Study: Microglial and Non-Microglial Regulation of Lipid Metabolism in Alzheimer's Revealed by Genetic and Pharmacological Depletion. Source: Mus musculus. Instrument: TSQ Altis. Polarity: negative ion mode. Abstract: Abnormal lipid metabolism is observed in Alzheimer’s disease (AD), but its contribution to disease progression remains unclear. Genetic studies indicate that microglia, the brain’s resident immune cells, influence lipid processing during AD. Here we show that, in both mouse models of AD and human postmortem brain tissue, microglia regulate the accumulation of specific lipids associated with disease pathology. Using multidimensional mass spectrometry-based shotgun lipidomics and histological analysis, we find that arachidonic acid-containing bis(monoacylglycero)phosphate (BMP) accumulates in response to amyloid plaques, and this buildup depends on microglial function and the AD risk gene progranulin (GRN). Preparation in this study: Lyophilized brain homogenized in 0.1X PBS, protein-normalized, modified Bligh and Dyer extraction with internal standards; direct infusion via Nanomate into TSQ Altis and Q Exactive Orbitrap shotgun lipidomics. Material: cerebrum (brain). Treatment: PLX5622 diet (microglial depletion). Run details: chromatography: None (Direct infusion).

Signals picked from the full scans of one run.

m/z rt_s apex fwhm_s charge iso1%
969.0 2 2.2e4 5 - -
853.1 2 1.9e4 7 - -
666.2 2 1.7e4 4 - -
881.8 3 2.3e4 8 - -
974.5 3 1.2e4 5 - -
909.8 4 2.3e4 5 - -
950.5 4 1.8e4 8 - -
967.9 4 1.8e4 7 - -
783.3 4 1.7e4 9 - -
719.7 4 1.2e4 5 - -
611.6 4 9.1e3 7 - -
847.7 5 2.9e4 5 - -
890.5 5 2.9e4 5 1 71
884.9 5 2.2e4 3 - -
658.9 6 2.4e4 4 - -
917.1 6 2.0e4 5 - -
872.2 6 1.9e4 5 - -
613.1 6 1.3e4 4 - -
605.7 6 1.3e4 3 - -
657.8 6 1.3e4 6 - -
970.3 6 1.3e4 5 - -
976.0 6 2.2e4 3 - -
764.9 6 2.1e4 6 - -
725.4 6 1.9e4 4 - -
806.3 6 1.5e4 5 - -
717.5 6 1.5e4 6 1 65
633.3 6 1.4e4 9 - -
937.8 6 1.3e4 3 - -
685.5 7 2.3e4 5 - -
752.8 7 1.8e4 5 - -
620.2 7 1.7e4 4 - -
688.7 7 1.5e4 4 - -
674.7 7 1.1e4 10 - -
776.9 8 2.2e4 9 1 78
638.3 8 2.1e4 4 - -
702.2 8 1.6e4 10 - -
663.3 8 1.5e4 3 - -
654.0 8 1.5e4 5 - -
757.9 8 1.5e4 3 - -
934.7 8 1.4e4 4 - -
676.8 8 8.2e3 6 - -
721.1 9 3.0e4 6 - -
985.9 9 2.4e4 6 - -
683.2 9 2.1e4 10 - -
980.9 9 1.9e4 6 - -
743.3 9 1.8e4 9 - -
667.4 9 1.7e4 6 - -
924.2 9 1.5e4 6 - -
843.4 10 2.2e4 4 - -
685.3 10 1.9e4 5 - -
742.6 10 1.9e4 12 - -
616.4 10 1.5e4 6 - -
813.4 10 1.3e4 5 - -
645.1 10 1.2e4 6 - -
946.2 10 1.1e4 6 - -
698.0 10 1.0e4 6 - -
883.2 10 2.7e4 7 - -
677.4 10 2.4e4 4 - -
910.4 10 2.1e4 6 - -
780.4 10 2.1e4 6 - -
757.4 10 1.9e4 4 - -
925.8 10 1.6e4 15 - -
626.3 10 1.2e4 5 - -
804.9 11 2.1e4 6 - -
884.9 11 1.7e4 3 - -
624.8 11 1.5e4 5 - -
615.1 11 1.1e4 5 - -
965.5 12 1.5e4 8 - -
820.8 13 2.7e4 15 - -
819.0 13 2.6e4 8 - -
859.2 13 2.2e4 7 - -
873.3 13 2.2e4 6 - -
691.3 13 2.0e4 4 - -
988.4 13 1.8e4 8 - -
702.9 13 1.1e4 8 - -
644.6 13 8.7e3 8 - -
925.4 14 4.1e4 10 - -
870.8 14 2.4e4 6 - -
758.5 14 2.2e4 12 - -
931.5 14 2.1e4 6 - -
928.5 14 1.9e4 7 - -
993.6 14 1.7e4 5 - -
730.9 14 1.5e4 4 - -
781.9 14 1.5e4 9 - -
958.5 14 1.1e4 5 - -
897.2 14 3.3e4 8 - -
962.8 14 2.7e4 4 - -
796.9 14 2.3e4 7 - -
807.0 14 2.2e4 3 - -
980.2 14 2.1e4 5 - -
901.3 14 2.0e4 7 - -
915.1 14 1.7e4 9 - -
690.3 14 1.3e4 7 - -
629.6 14 1.2e4 6 - -
922.9 15 2.4e4 6 - -
682.3 15 1.9e4 6 - -
842.3 16 4.8e4 5 - -
632.4 16 4.4e4 7 - -
783.3 16 2.8e4 4 - -
907.3 16 2.8e4 6 - -
723.1 16 2.7e4 7 - -
874.2 16 2.1e4 14 - -
632.8 16 1.8e4 5 - -
993.4 17 3.9e4 6 1 66
716.4 17 3.0e4 5 - -
953.0 17 2.9e4 9 - -
962.2 17 2.8e4 14 - -
987.8 17 2.5e4 10 - -
648.7 17 2.5e4 4 - -
912.8 17 2.5e4 6 - -
799.4 17 2.3e4 11 - -
677.8 17 1.2e4 4 - -
865.3 18 6.5e4 6 - -
904.8 18 4.6e4 5 1 72
940.6 18 3.6e4 6 - -
965.2 18 3.1e4 20 - -
869.3 18 2.9e4 6 - -
974.5 18 2.7e4 3 - -
948.8 18 2.7e4 6 - -
945.7 18 2.5e4 18 - -
948.2 18 2.2e4 14 - -
984.6 18 2.2e4 12 - -
977.7 18 2.1e4 7 - -
604.2 18 1.9e4 5 - -
763.9 18 1.8e4 7 - -
856.2 18 1.6e4 6 - -
964.1 18 1.4e4 7 - -
876.0 18 1.4e4 6 - -
951.7 18 3.9e4 8 1 56
982.4 18 3.6e4 18 - -
931.5 18 3.4e4 4 - -
602.6 18 3.2e4 10 - -
986.5 18 3.1e4 7 - -
953.5 18 2.9e4 6 - -
895.9 18 2.1e4 7 - -
680.4 19 5.9e4 6 - -
922.4 19 3.9e4 13 - -
873.6 19 3.4e4 6 - -
929.9 19 3.3e4 10 - -
938.6 19 2.9e4 13 - -
944.1 19 2.6e4 7 - -
634.2 19 2.1e4 7 - -
820.0 20 5.7e4 7 - -
915.6 20 5.5e4 4 - -
941.7 20 4.4e4 6 - -
675.3 20 4.0e4 6 - -
853.0 20 3.1e4 6 - -
614.7 20 3.0e4 7 - -
963.6 20 2.9e4 7 - -
871.4 20 2.7e4 5 - -
947.6 20 2.7e4 11 - -
707.7 20 2.6e4 9 - -
664.5 20 2.0e4 10 - -
636.5 20 1.8e4 5 - -
717.4 21 6.4e4 9 - -
879.7 21 4.4e4 6 - -
788.0 21 3.7e4 6 - -
901.7 21 3.4e4 7 - -
970.5 21 3.4e4 11 1 84
641.9 21 2.1e4 8 - -
725.5 22 8.0e4 12 - -
853.6 22 4.5e4 5 - -
713.3 22 3.7e4 4 - -
877.4 22 3.7e4 5 - -
955.5 22 3.6e4 14 - -
917.6 22 3.6e4 19 - -
986.1 22 2.9e4 6 - -
983.1 22 2.7e4 9 - -
656.2 22 2.5e4 8 - -
978.9 22 2.5e4 7 - -
914.3 22 2.4e4 9 - -
995.0 22 2.0e4 12 - -
622.7 22 2.0e4 6 - -
861.7 22 6.2e4 12 - -
906.3 22 4.7e4 7 - -
960.4 22 3.6e4 10 - -
980.8 22 3.5e4 11 1 75
912.5 22 3.4e4 18 - -
676.4 22 3.3e4 22 - -
930.8 22 3.2e4 6 1 84
999.5 22 2.8e4 11 - -
974.4 22 2.1e4 6 - -
905.7 23 5.9e4 14 - -
882.6 23 5.2e4 10 - -
731.6 23 3.8e4 12 - -
974.9 23 2.6e4 12 - -
977.3 23 2.3e4 17 1 87
949.5 23 2.2e4 16 - -
938.3 23 2.2e4 11 - -
698.3 24 3.9e4 10 - -
920.9 24 3.2e4 18 - -
988.8 24 3.1e4 15 1 70
612.4 24 2.5e4 10 - -
710.3 25 4.5e4 8 - -
879.5 25 4.4e4 16 - -
715.6 25 4.1e4 12 - -
940.0 25 3.3e4 8 - -
996.3 25 3.1e4 8 - -
954.6 25 3.1e4 17 - -
958.7 25 3.0e4 5 1 90
